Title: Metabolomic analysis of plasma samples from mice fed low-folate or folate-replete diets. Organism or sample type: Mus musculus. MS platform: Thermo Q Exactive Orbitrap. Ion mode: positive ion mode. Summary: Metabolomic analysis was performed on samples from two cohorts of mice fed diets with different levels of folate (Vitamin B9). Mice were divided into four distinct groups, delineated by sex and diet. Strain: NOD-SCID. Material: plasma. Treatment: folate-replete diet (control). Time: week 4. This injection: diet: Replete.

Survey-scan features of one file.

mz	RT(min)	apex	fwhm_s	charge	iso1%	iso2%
284.870	15.77	2.3e5	18	-	-	-
306.852	15.77	7.5e4	15	-	-	-
262.888	15.79	4.0e5	20	-	-	-
337.899	15.83	1.9e5	18	-	-	-
391.960	15.85	1.0e5	149	-	-	-
100.024	15.85	9.2e4	200	-	-	-
342.854	15.85	7.8e4	18	-	-	-
212.080	15.89	7.7e4	62	-	-	-
212.084	15.97	2.1e5	54	-	-	-
122.006	16.05	8.5e4	172	-	-	-
97.991	16.11	1.4e5	231	-	-	-
808.579	16.13	1.1e5	21	-	-	-
400.243	16.19	1.5e5	190	-	-	-
212.016	16.19	9.2e4	7	-	-	-
212.176	16.25	1.0e5	61	-	-	-
811.602	16.25	7.7e4	12	-	-	-
212.087	16.27	2.4e5	97	-	-	-
396.915	16.27	1.3e5	173	-	-	-
304.899	16.27	1.1e5	185	-	-	-
318.938	16.29	8.4e4	140	-	-	-
212.013	16.31	1.1e5	67	-	-	-
352.921	16.37	8.1e4	108	-	-	-
208.191	16.39	8.3e4	101	-	-	-
783.570	16.39	7.7e4	29	-	-	-
104.071	16.42	3.1e5	129	-	-	-
311.944	16.42	9.2e4	153	-	-	-
400.887	16.42	9.2e4	176	-	-	-
452.880	16.44	8.9e4	95	-	-	-
149.060	16.44	8.7e4	175	-	-	-
228.196	16.48	2.8e5	167	-	-	-
173.136	16.50	8.4e4	95	-	-	-
755.605	16.50	7.9e4	9	-	-	-
351.937	16.52	9.8e4	152	-	-	-
156.077	16.54	4.5e5	131	-	-	-
382.876	16.54	1.1e5	107	-	-	-
86.060	16.54	1.1e5	190	-	-	-
274.057	16.54	7.5e4	127	-	-	-
155.107	16.56	2.5e5	136	-	-	-
193.095	16.56	1.8e5	96	-	-	-
212.177	16.56	1.1e5	36	-	-	-
